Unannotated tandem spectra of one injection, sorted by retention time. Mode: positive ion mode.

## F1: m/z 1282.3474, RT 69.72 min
{{281.0655, 306};{341.0170, 357};{355.1130, 582};{355.9771, 329};{357.0852, 999};{357.9983, 411};{358.9661, 359};{429.1295, 339};{430.0880, 411};{431.1273, 750};{432.0914, 592};{505.2375, 530};{506.1461, 295};{1282.3463, 510}}

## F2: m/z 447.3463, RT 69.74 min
{{85.0866, 156};{99.1019, 151};{141.0706, 693};{149.0056, 60};{289.0863, 999};{307.1954, 328};{431.1322, 45}}

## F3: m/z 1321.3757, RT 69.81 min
{{429.1338, 204};{496.4017, 204};{811.9172, 326};{1006.0726, 162};{1025.1260, 224};{1038.8429, 212};{1136.2202, 130};{1213.9138, 304};{1261.4879, 999};{1268.3014, 153};{1275.4963, 290};{1302.4578, 176};{1303.4487, 541};{1304.2289, 229}}

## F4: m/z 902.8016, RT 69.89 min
{{573.5656, 74};{601.6027, 144};{602.5844, 203};{603.5862, 254};{604.6151, 212};{605.6168, 201};{606.6056, 69};{621.5187, 142};{623.5837, 161};{645.5569, 159};{646.5670, 116};{884.8496, 67};{885.8499, 999};{902.7928, 558}}

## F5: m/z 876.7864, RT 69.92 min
{{553.5121, 103};{575.5140, 125};{576.5254, 247};{577.5424, 382};{578.5398, 273};{579.5594, 335};{580.5920, 104};{601.5441, 131};{602.5447, 293};{603.5548, 362};{621.5000, 144};{841.7979, 105};{858.9854, 120};{859.7943, 999}}

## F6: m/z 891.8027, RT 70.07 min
{{576.6315, 148};{591.5681, 270};{592.5607, 465};{604.6328, 100};{609.6433, 177};{611.5970, 126};{618.5687, 89};{619.5797, 84};{620.6021, 221};{623.6093, 99};{856.8384, 162};{873.9242, 69};{874.8291, 281};{891.8119, 999}}

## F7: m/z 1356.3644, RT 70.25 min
{{281.1258, 573};{326.9753, 479};{344.9757, 774};{355.1414, 336};{357.0185, 700};{358.2219, 762};{430.2050, 395};{761.7249, 437};{1232.8379, 999};{1339.5930, 330}}

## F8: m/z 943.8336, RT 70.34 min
{{578.5808, 238};{601.8600, 191};{602.6637, 416};{615.9067, 425};{645.5541, 221};{661.7026, 705};{687.6555, 179};{855.7288, 187};{883.8019, 202};{884.9869, 352};{899.1954, 210};{908.7966, 184};{926.0198, 999};{927.0813, 294}}

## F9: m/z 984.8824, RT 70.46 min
{{578.5602, 108};{601.6161, 108};{602.6533, 115};{603.6151, 142};{604.5986, 132};{701.6489, 153};{702.7844, 235};{921.9777, 105};{924.6492, 238};{925.8855, 160};{926.9263, 98};{966.1084, 172};{967.0355, 999};{967.9087, 288}}

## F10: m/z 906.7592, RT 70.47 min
{{599.6431, 30};{601.6268, 69};{602.6448, 43};{603.6667, 55};{604.6754, 24};{621.6383, 130};{622.6334, 63};{623.6321, 999};{624.6067, 464};{625.6239, 539};{626.6123, 273};{649.6062, 41};{650.6046, 23}}

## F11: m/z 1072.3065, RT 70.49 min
{{355.1359, 101};{548.5665, 93};{603.5486, 101};{691.2493, 78};{937.2241, 74};{976.4326, 76};{998.0631, 87};{1011.9636, 99};{1014.0797, 187};{1027.0736, 147};{1037.1372, 237};{1054.1284, 999};{1054.9797, 566};{1056.0599, 101}}

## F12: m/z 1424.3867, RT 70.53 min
{{324.9702, 256};{325.7574, 230};{341.0651, 667};{342.0499, 96};{355.1670, 828};{356.0873, 838};{415.7524, 104};{429.1773, 667};{430.2139, 999};{503.1698, 584};{503.9842, 241};{875.6221, 154};{1237.4215, 141};{1407.7094, 98}}

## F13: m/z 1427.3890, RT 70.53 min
{{340.9700, 690};{355.1649, 568};{356.9687, 407};{429.1078, 999};{430.0445, 395};{431.0726, 445};{432.0247, 278};{503.1718, 257};{504.1905, 295};{505.0624, 340};{506.1420, 220};{1169.6633, 206};{1171.2788, 301};{1393.4581, 380}}

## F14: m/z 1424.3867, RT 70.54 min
{{324.9462, 117};{327.0437, 187};{340.9876, 128};{355.1331, 788};{415.0313, 134};{429.1628, 999};{503.2360, 286};{1021.4904, 99};{1166.4006, 141};{1185.5668, 95};{1361.3224, 150};{1363.0010, 94};{1366.5066, 166};{1406.4255, 227}}

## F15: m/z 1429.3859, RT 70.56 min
{{327.1446, 408};{341.0722, 306};{355.0724, 614};{370.1681, 322};{429.1748, 709};{430.1426, 999};{431.1577, 676};{432.2258, 479};{445.0196, 347};{505.2281, 646};{506.1242, 591};{507.2642, 385};{1116.4142, 415};{1411.5428, 761}}

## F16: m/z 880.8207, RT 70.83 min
{{577.6040, 125};{578.5835, 324};{579.6312, 903};{580.5894, 999};{581.5901, 657};{599.5516, 295};{603.6866, 38};{604.6138, 181};{605.5990, 438};{606.6069, 678};{607.5762, 498};{608.5264, 61};{625.6122, 208};{863.8459, 317}}

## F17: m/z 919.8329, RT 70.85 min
{{577.7756, 173};{578.6741, 153};{603.6914, 408};{604.6398, 433};{619.6071, 494};{620.6057, 999};{623.6450, 146};{637.5200, 270};{639.6124, 270};{663.5500, 117};{859.8704, 81};{884.8390, 126};{901.8888, 133};{902.9373, 332}}

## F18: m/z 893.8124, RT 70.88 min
{{576.6410, 52};{577.5727, 287};{578.5522, 540};{591.6127, 48};{592.6649, 56};{593.5831, 251};{594.5617, 514};{601.6152, 54};{602.5477, 133};{619.5648, 441};{620.5654, 999};{858.8281, 246};{875.8396, 47};{876.9027, 423}}

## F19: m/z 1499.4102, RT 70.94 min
{{325.0370, 223};{341.0304, 444};{355.2166, 999};{356.0416, 153};{370.1642, 217};{415.9991, 117};{429.1689, 488};{430.2408, 168};{503.3473, 298};{504.2964, 97};{577.9700, 138};{1446.5286, 196};{1466.3126, 192};{1497.1750, 94}}

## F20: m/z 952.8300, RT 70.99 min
{{313.2484, 30};{577.5997, 47};{603.6157, 92};{605.6132, 214};{625.5959, 38};{629.6115, 42};{631.6307, 197};{651.6028, 251};{653.6290, 245};{655.6984, 44};{679.6353, 44};{917.8928, 50};{935.0619, 26};{935.8831, 999}}

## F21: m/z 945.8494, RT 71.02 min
{{578.6298, 398};{603.5216, 999};{604.6403, 399};{618.6550, 564};{630.7225, 254};{632.7072, 313};{646.6921, 651};{647.7203, 262};{663.6526, 417};{688.6438, 406};{689.6543, 371};{910.8253, 377};{927.8632, 785};{929.0013, 939}}

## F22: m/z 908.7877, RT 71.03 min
{{575.5825, 38};{593.5616, 263};{603.5605, 115};{604.5944, 70};{607.6337, 36};{617.5674, 89};{623.5680, 134};{624.5854, 85};{625.5646, 999};{626.5664, 578};{627.5676, 105};{628.5491, 68};{635.5649, 229};{891.8519, 101}}

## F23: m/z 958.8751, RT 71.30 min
{{606.6627, 51};{629.6639, 96};{630.7131, 50};{633.7676, 48};{657.6545, 76};{658.7178, 136};{659.7022, 83};{674.5896, 117};{675.5933, 49};{676.6642, 53};{677.7035, 79};{923.9518, 105};{940.9268, 174};{941.9342, 999}}

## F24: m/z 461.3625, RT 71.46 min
{{85.1008, 263};{97.0962, 22};{99.0702, 336};{141.0479, 674};{148.9596, 110};{155.0384, 516};{166.9548, 51};{255.1393, 21};{289.1517, 999};{303.1355, 828};{307.1654, 394};{321.2115, 348};{387.3471, 25};{443.3592, 190}}

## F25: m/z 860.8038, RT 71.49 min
{{538.6406, 63};{561.5308, 372};{563.5208, 427};{575.5114, 138};{577.5491, 152};{578.5374, 171};{587.5768, 389};{589.6580, 106};{601.6354, 113};{602.6370, 63};{603.6055, 175};{604.5743, 240};{842.7327, 143};{843.8475, 999}}

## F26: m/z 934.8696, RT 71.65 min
{{604.6877, 176};{605.6531, 314};{606.7753, 457};{607.7083, 288};{619.7019, 164};{631.6445, 91};{632.6787, 213};{633.6252, 769};{634.6481, 999};{635.7054, 568};{650.6489, 164};{899.9333, 82};{916.8870, 176};{917.8804, 879}}

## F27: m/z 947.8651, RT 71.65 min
{{602.6526, 353};{604.6394, 441};{605.6631, 554};{606.5938, 572};{617.5780, 293};{620.5549, 509};{631.6211, 538};{632.6837, 500};{647.7147, 430};{663.5984, 302};{667.6868, 306};{912.9608, 755};{929.9415, 999};{930.9585, 737}}

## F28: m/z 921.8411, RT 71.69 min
{{578.5551, 214};{594.5839, 279};{605.6415, 605};{606.6722, 893};{619.7205, 289};{620.7365, 761};{621.6749, 229};{622.5944, 909};{637.3359, 184};{665.8044, 154};{859.0334, 166};{886.8342, 803};{903.8969, 579};{904.8512, 999}}

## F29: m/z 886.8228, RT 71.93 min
{{537.5283, 307};{563.5822, 202};{587.5313, 123};{601.5556, 139};{602.6694, 139};{603.5880, 184};{604.5485, 71};{613.5710, 165};{627.5908, 87};{628.6249, 62};{629.5880, 147};{868.7714, 159};{869.8390, 999};{886.8204, 275}}

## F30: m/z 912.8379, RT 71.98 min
{{563.5681, 305};{565.5945, 57};{589.5748, 36};{613.5587, 139};{626.5720, 94};{627.5463, 151};{628.5869, 137};{629.5643, 107};{639.6034, 55};{653.5481, 47};{655.5818, 41};{895.1660, 115};{895.8781, 999};{912.8496, 300}}

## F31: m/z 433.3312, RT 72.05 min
{{99.0784, 157};{127.0695, 614};{141.0767, 636};{148.9596, 190};{210.9017, 26};{275.0617, 999};{289.0639, 953};{293.1546, 310};{307.1342, 245};{318.9407, 36};{320.8931, 234};{322.9366, 187};{415.4079, 141};{416.2677, 46}}

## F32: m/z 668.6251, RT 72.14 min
{{311.2274, 24};{369.3573, 418};{370.3402, 999};{371.3658, 702};{372.0981, 28};{551.5881, 24};{571.4901, 24};{605.4730, 20};{633.5552, 21};{650.6493, 93};{651.7124, 133}}

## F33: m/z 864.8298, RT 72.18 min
{{537.6498, 333};{563.6640, 821};{564.6061, 539};{565.5903, 802};{577.5562, 390};{578.5668, 94};{579.6426, 115};{589.6768, 90};{590.7159, 212};{591.6177, 999};{593.5297, 106};{605.6875, 162};{846.3899, 123};{847.9340, 655}}

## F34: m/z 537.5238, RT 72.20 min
{{99.0452, 57};{127.1260, 47};{141.1444, 69};{155.1389, 77};{169.2128, 85};{225.2032, 131};{239.2276, 85};{263.3252, 149};{281.1707, 471};{282.0525, 136};{297.3224, 88};{504.2464, 319};{520.0106, 999};{521.0773, 134}}

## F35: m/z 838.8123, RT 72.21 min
{{537.5681, 289};{538.5720, 260};{539.6107, 303};{551.6406, 216};{563.5944, 185};{564.6990, 467};{565.5668, 999};{579.6558, 121};{653.6294, 253};{779.6426, 509};{780.6340, 137};{791.5819, 193};{821.0867, 232};{821.8391, 626}}

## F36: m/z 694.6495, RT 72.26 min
{{369.3380, 377};{370.4188, 696};{371.3391, 408};{551.6343, 150};{577.4086, 152};{631.7386, 166};{634.4791, 102};{636.4872, 153};{649.2862, 435};{658.5074, 124};{659.6635, 202};{676.5125, 999};{677.5234, 620};{694.6479, 919}}

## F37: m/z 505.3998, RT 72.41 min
{{281.1103, 76};{282.0341, 38};{283.0840, 113};{375.2961, 36};{417.3372, 120};{445.4056, 87};{446.6844, 55};{447.4116, 123};{460.3416, 96};{469.5054, 59};{487.4627, 999};{488.3859, 215};{489.1316, 58};{496.7787, 96}}

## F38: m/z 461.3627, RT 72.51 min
{{85.0935, 244};{99.1046, 327};{141.0527, 655};{148.9326, 93};{155.1412, 469};{287.8321, 26};{289.0920, 999};{303.0361, 814};{307.1363, 388};{321.1758, 228};{401.2865, 29};{405.2705, 38};{443.2849, 167};{461.3576, 55}}

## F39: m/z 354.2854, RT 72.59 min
{{103.0743, 999};{175.0369, 670};{337.2250, 292}}

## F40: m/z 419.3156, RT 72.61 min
{{71.0812, 81};{85.1218, 147};{113.1366, 29};{127.0661, 550};{141.1012, 30};{148.9529, 126};{261.1794, 62};{275.0527, 999};{279.1844, 26};{289.1905, 64};{293.1612, 218};{363.2569, 48};{377.0772, 33};{401.3533, 147}}

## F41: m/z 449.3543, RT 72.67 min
{{85.0979, 280};{86.1087, 131};{99.0791, 221};{141.0727, 819};{142.0867, 615};{143.1629, 194};{149.0279, 98};{289.2095, 359};{290.1559, 843};{291.1319, 999};{308.1941, 253};{309.1329, 326};{431.4023, 646};{432.3476, 113}}

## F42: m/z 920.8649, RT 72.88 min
{{93.8854, 38};{158.1791, 38};{168.8708, 38};{184.0735, 999};{247.7584, 40};{252.1602, 40};{281.8869, 40};{309.9221, 46};{318.8412, 41};{358.9513, 38};{379.9605, 39};{455.8322, 46};{584.1907, 48};{588.1044, 45}}

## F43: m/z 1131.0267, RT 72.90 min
{{355.1478, 43};{549.5176, 67};{551.5647, 109};{575.6200, 194};{577.5705, 762};{601.6127, 114};{603.5967, 267};{605.5886, 56};{829.8180, 100};{831.8319, 535};{857.8336, 999};{859.8926, 82};{1113.1461, 132};{1114.0620, 86}}

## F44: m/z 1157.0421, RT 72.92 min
{{575.5775, 183};{577.5737, 435};{579.7448, 27};{601.5472, 364};{603.5784, 657};{605.6130, 73};{855.8916, 198};{857.8187, 999};{859.9600, 133};{883.8375, 647};{885.9558, 93};{1122.0238, 37};{1139.1516, 90};{1140.1721, 129}}

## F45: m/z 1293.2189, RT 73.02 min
{{1019.0667, 82};{1041.7046, 101};{1111.8772, 137};{1232.5588, 109};{1233.3060, 118};{1238.9086, 77};{1248.6157, 154};{1250.4836, 76};{1257.3030, 162};{1258.2338, 73};{1261.1735, 81};{1274.5256, 119};{1275.4619, 999};{1276.2271, 130}}

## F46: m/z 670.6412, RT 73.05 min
{{370.4420, 182};{414.2808, 128};{483.4202, 131};{553.5160, 136};{589.5542, 106};{594.5038, 118};{607.4916, 165};{610.5952, 207};{611.6401, 99};{612.4737, 122};{635.5059, 246};{652.0638, 133};{652.6780, 999};{653.6177, 497}}

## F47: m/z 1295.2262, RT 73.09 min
{{1040.6305, 343};{1041.8654, 283};{1042.9783, 663};{1097.8745, 118};{1177.1968, 120};{1182.7186, 125};{1233.2323, 223};{1235.3281, 280};{1259.4055, 396};{1260.3640, 158};{1264.9083, 187};{1276.6101, 257};{1277.3639, 999};{1278.2794, 243}}

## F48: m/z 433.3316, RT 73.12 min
{{85.1055, 298};{99.0429, 149};{127.0589, 575};{141.0368, 661};{148.9228, 180};{275.0602, 999};{289.0766, 991};{293.1039, 274};{307.1503, 237};{318.9576, 43};{320.8593, 231};{322.8769, 185};{415.3319, 141};{416.2951, 41}}

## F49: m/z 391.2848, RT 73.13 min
{{71.1055, 113};{113.0791, 306};{148.9883, 901};{167.0082, 193};{261.0423, 214};{279.1157, 999};{373.3125, 85}}

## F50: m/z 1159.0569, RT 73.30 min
{{575.6185, 178};{577.5472, 771};{579.6093, 51};{601.6813, 119};{603.5862, 999};{604.9379, 56};{605.5721, 574};{857.8165, 615};{859.8242, 915};{885.8232, 856};{907.7880, 47};{1140.5060, 57};{1141.2432, 271};{1142.1403, 95}}

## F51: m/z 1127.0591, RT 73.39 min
{{409.4970, 57};{415.4096, 45};{605.6842, 40};{613.6805, 51};{755.7926, 47};{954.0565, 47};{1028.0508, 56};{1066.2830, 63};{1067.2838, 83};{1092.1675, 46};{1108.5310, 101};{1109.1974, 412};{1110.1345, 999};{1111.1233, 39}}

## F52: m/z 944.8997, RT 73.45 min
{{501.5427, 35};{579.5219, 34};{599.5104, 99};{616.7556, 36};{645.7208, 95};{688.9159, 70};{840.5089, 47};{884.7943, 106};{900.0151, 45};{900.8219, 35};{908.9333, 72};{926.9371, 629};{928.0155, 224};{944.8951, 999}}

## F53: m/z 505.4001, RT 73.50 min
{{253.0416, 42};{281.2697, 53};{417.2573, 56};{445.5185, 102};{447.4692, 103};{460.3491, 66};{469.5028, 113};{470.3694, 69};{477.5549, 50};{486.5674, 82};{487.4833, 999};{488.4110, 242};{496.9638, 67};{497.5819, 61}}

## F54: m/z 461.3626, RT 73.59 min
{{83.1073, 64};{85.1059, 309};{99.0853, 380};{113.1341, 43};{141.0365, 641};{148.9963, 87};{155.0704, 551};{289.0819, 999};{303.1138, 859};{307.1487, 396};{321.1888, 359};{405.2034, 35};{443.3039, 221};{444.2478, 33}}

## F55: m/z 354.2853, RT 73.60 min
{{103.0726, 999};{175.0325, 709};{336.3330, 84};{337.1888, 327}}

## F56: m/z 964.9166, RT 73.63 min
{{577.5358, 295};{578.5305, 796};{579.5479, 660};{606.5643, 222};{607.5983, 172};{662.6915, 162};{663.6453, 371};{664.6841, 645};{665.6746, 816};{689.7371, 164};{690.6879, 712};{691.6896, 999};{946.8279, 115};{947.8792, 285}}

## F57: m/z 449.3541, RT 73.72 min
{{85.1122, 221};{86.1032, 91};{100.1296, 127};{141.1000, 726};{142.0962, 602};{143.1375, 161};{289.0986, 366};{290.1667, 945};{291.1433, 999};{307.1774, 98};{308.1534, 285};{309.1821, 344};{431.3431, 569};{432.2555, 80}}

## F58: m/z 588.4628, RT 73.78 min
{{142.0409, 483};{285.1873, 58};{447.4701, 99};{507.3088, 82};{524.5009, 58};{525.4273, 81};{528.3268, 156};{530.4321, 143};{531.5743, 78};{552.6652, 96};{553.5312, 180};{569.8864, 132};{570.5691, 999};{571.4067, 550}}

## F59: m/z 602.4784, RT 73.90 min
{{142.0386, 77};{156.0528, 306};{265.2650, 184};{320.2974, 135};{485.2513, 81};{521.3659, 87};{527.5754, 76};{528.5080, 87};{542.3822, 128};{546.5065, 86};{566.3494, 74};{583.6562, 89};{584.5162, 999};{585.4432, 317}}

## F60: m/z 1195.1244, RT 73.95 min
{{369.4197, 27};{409.3978, 67};{415.4092, 41};{463.4294, 32};{477.4103, 39};{481.4485, 35};{551.5488, 30};{681.7157, 33};{817.8640, 51};{917.8884, 27};{1028.1184, 68};{1096.1190, 48};{1176.9058, 91};{1178.1329, 999}}

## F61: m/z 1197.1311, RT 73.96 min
{{504.1625, 50};{546.6736, 49};{601.8593, 48};{682.7519, 54};{819.8529, 65};{887.9358, 55};{955.9866, 64};{1024.0664, 67};{1084.0459, 46};{1098.2012, 81};{1137.1255, 85};{1178.4875, 197};{1179.2576, 570};{1180.2650, 999}}

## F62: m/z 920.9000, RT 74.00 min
{{106.0351, 50};{184.0734, 999};{189.8957, 51};{239.2835, 63};{292.3322, 48};{361.7144, 57};{459.1932, 55};{518.4376, 46};{669.2106, 49};{679.4003, 54};{711.3605, 53};{740.4473, 49};{777.2716, 58};{843.5162, 52}}

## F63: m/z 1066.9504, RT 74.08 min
{{681.6823, 86};{719.8820, 79};{745.7522, 265};{788.9121, 63};{793.9791, 82};{969.5021, 70};{1006.6448, 73};{1007.2678, 78};{1021.2032, 94};{1031.3092, 156};{1032.1317, 129};{1048.2312, 259};{1049.1105, 999};{1050.1741, 760}}

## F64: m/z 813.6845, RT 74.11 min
{{184.0134, 999};{627.7970, 23};{628.5527, 136};{753.7295, 53};{757.0114, 22};{767.7188, 21};{778.1097, 22};{795.7550, 530};{796.7355, 77}}

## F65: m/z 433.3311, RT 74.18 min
{{85.0950, 352};{99.1151, 171};{127.0605, 594};{141.0807, 648};{148.9878, 223};{211.0198, 41};{275.0875, 999};{289.0997, 903};{293.1579, 312};{307.2073, 236};{320.9597, 332};{322.9492, 202};{415.3506, 154};{416.3642, 60}}

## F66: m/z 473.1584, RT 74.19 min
{{100.1122, 24};{103.0756, 31};{116.9683, 169};{134.9789, 28};{195.0361, 999};{237.0833, 394};{361.1590, 40};{417.2200, 80}}

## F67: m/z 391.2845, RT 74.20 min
{{71.0755, 109};{113.0819, 327};{148.9552, 913};{166.9796, 181};{261.0091, 200};{279.0981, 999};{373.2649, 107};{374.2976, 22}}

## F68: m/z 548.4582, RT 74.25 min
{{305.1356, 89};{306.1656, 80};{418.3112, 106};{448.3729, 157};{449.3608, 348};{475.4795, 72};{488.3150, 151};{490.4832, 147};{493.5568, 61};{512.4858, 65};{513.4040, 136};{529.6579, 117};{530.4984, 999};{531.3897, 405}}

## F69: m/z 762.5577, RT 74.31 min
{{100.1124, 952};{125.0001, 23};{184.0735, 999};{185.0773, 34};{495.2663, 84};{551.3290, 142};{607.3923, 100}}

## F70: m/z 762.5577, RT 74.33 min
{{184.0245, 236};{607.4490, 85};{663.4717, 999};{664.3140, 49};{744.6637, 139};{745.8127, 117}}

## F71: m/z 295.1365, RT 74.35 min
{{123.1257, 104};{137.0607, 45};{149.1028, 100};{179.0884, 67};{207.1868, 44};{235.1296, 127};{237.1124, 401};{239.1549, 43};{253.1956, 92};{259.2085, 111};{263.2417, 61};{267.3334, 52};{277.1790, 999};{278.1119, 67}}

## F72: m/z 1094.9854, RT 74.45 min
{{599.5958, 128};{771.7334, 107};{773.8633, 343};{793.5935, 90};{795.7518, 82};{797.8029, 203};{1007.9454, 69};{1033.2534, 82};{1035.1559, 140};{1050.7396, 102};{1060.3247, 97};{1076.4303, 152};{1077.2056, 999};{1078.0973, 764}}

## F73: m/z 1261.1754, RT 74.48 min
{{1007.7664, 122};{1064.4680, 88};{1169.4425, 62};{1174.3975, 118};{1187.4003, 102};{1201.5615, 96};{1202.4807, 162};{1215.8489, 76};{1226.2285, 87};{1227.1619, 142};{1231.8608, 206};{1232.7194, 148};{1244.2726, 999};{1245.3403, 337}}

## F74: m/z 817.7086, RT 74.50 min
{{184.0031, 999};{185.0695, 141};{186.0590, 36};{632.6422, 25};{687.5624, 30};{741.8170, 21};{757.7124, 75};{758.9253, 34};{759.7755, 23};{775.8420, 22};{781.9860, 37};{799.6644, 451};{800.6866, 112}}

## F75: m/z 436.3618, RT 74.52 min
{{100.1246, 560};{322.9375, 51};{324.0659, 31};{324.9431, 33};{337.2451, 26};{376.3005, 37};{390.3872, 40};{391.3380, 999};{392.2936, 28};{400.3887, 28};{401.3240, 38};{417.6653, 42};{418.3772, 239};{419.3885, 108}}

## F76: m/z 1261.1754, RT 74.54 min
{{407.4770, 75};{851.1466, 76};{993.2770, 75};{1007.5189, 115};{1197.6370, 82};{1201.2605, 310};{1202.9996, 94};{1204.4950, 80};{1216.7638, 202};{1218.3293, 93};{1226.4968, 257};{1236.7312, 89};{1243.2062, 999};{1244.3970, 117}}

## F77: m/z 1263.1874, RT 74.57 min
{{393.7708, 55};{682.6595, 66};{824.8793, 67};{885.9078, 44};{960.9932, 108};{1026.9451, 68};{1036.1243, 56};{1090.0170, 45};{1091.2465, 72};{1097.0654, 135};{1123.2883, 50};{1165.2152, 114};{1247.1238, 999};{1247.8923, 83}}

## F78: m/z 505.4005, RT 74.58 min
{{195.2019, 56};{283.2058, 59};{431.4568, 93};{445.3791, 145};{447.1750, 69};{448.3054, 87};{459.4047, 57};{460.2953, 100};{461.5258, 59};{469.4070, 112};{487.5283, 999};{488.4274, 202};{489.2386, 52};{496.8538, 57}}

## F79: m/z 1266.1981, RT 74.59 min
{{414.2969, 36};{438.4956, 33};{552.5282, 36};{872.9183, 36};{909.8114, 32};{1091.9205, 37};{1093.1261, 44};{1099.1370, 63};{1166.3130, 61};{1167.3383, 36};{1179.2816, 45};{1248.2333, 248};{1249.2521, 999};{1266.1866, 823}}

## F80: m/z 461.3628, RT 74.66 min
{{99.0811, 322};{113.1176, 65};{141.0879, 700};{148.9866, 137};{155.1047, 566};{289.0950, 999};{301.6923, 45};{303.1248, 826};{307.1666, 392};{321.2107, 318};{405.3089, 65};{442.7588, 30};{443.3867, 183};{444.3539, 33}}

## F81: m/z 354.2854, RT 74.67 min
{{103.0798, 999};{175.0529, 699};{336.4024, 77};{337.2189, 313}}

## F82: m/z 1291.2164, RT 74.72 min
{{953.2313, 134};{1019.1383, 97};{1062.1582, 124};{1094.1980, 102};{1202.9908, 105};{1231.3416, 751};{1247.5498, 113};{1249.3269, 114};{1255.7332, 157};{1259.6682, 102};{1263.8812, 101};{1272.9098, 491};{1273.5525, 999};{1274.3337, 104}}

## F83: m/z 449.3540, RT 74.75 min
{{86.1082, 112};{99.0844, 231};{100.0664, 116};{141.0614, 789};{142.0667, 580};{143.1361, 201};{289.1978, 445};{290.1829, 976};{291.1275, 999};{308.1800, 351};{309.1563, 359};{389.2914, 108};{431.3556, 703};{432.2142, 102}}

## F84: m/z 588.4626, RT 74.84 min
{{142.0084, 463};{453.3083, 106};{458.3725, 137};{471.0225, 91};{489.4114, 170};{525.3539, 124};{528.3262, 169};{530.4130, 170};{535.4747, 117};{542.3850, 135};{553.4777, 222};{569.8863, 127};{570.6533, 999};{571.5173, 390}}

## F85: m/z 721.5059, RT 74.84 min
{{100.1124, 118};{127.1587, 44};{184.0733, 999};{185.0784, 60};{304.1293, 42};{330.2033, 43};{461.0398, 42};{479.1683, 45};{484.5660, 45};{519.2037, 49};{558.9012, 49};{617.9234, 46};{650.8746, 60};{698.1713, 58}}

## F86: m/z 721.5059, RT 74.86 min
{{184.0198, 157};{441.1445, 74};{489.4749, 67};{591.5020, 75};{661.5424, 492};{663.6185, 121};{664.7634, 114};{665.7217, 77};{676.6392, 94};{685.5573, 107};{686.5770, 145};{702.9813, 286};{703.7633, 999};{704.7677, 285}}

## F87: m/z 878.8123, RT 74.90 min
{{95.0857, 259};{97.1014, 129};{109.1014, 184};{121.1013, 121};{123.1168, 120};{135.1172, 110};{184.0734, 303};{239.2370, 97};{265.2529, 185};{577.5183, 727};{578.5222, 439};{579.5305, 999};{604.5383, 225};{605.5482, 788}}

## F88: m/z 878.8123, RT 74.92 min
{{576.5953, 44};{577.5739, 914};{578.5667, 474};{579.5696, 942};{580.5671, 44};{581.6036, 27};{597.5828, 22};{603.6274, 79};{604.6348, 237};{605.6125, 999};{606.5604, 28};{607.7173, 30};{860.7592, 28};{861.8280, 203}}

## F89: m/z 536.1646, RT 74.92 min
{{100.1123, 136};{149.0450, 624};{167.0554, 139};{221.0842, 134};{223.0636, 108};{281.0514, 809};{299.0620, 999};{326.9665, 66};{341.0179, 107};{344.9766, 289};{359.0287, 167};{415.0369, 381};{417.8576, 147};{476.8711, 100}}

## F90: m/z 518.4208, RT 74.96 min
{{407.3078, 53};{420.2439, 76};{445.2612, 72};{456.4224, 45};{459.3580, 97};{461.2552, 92};{473.5012, 77};{474.3837, 80};{477.4810, 56};{483.4217, 102};{500.5207, 136};{501.4352, 999};{502.4328, 203};{503.2821, 96}}

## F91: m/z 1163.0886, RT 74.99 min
{{861.8496, 999};{889.8710, 836};{890.7734, 35};{918.0103, 52};{1144.3602, 27};{1145.3256, 53};{1146.3336, 31}}

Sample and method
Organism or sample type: Mus musculus
Acquired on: LTQ Orbitrap Velos Pro
This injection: material: lung; time: 2 days; method: lipidomics LC-MS/MS positive mode, LTQ Orbitrap Velos Pro
Dataset: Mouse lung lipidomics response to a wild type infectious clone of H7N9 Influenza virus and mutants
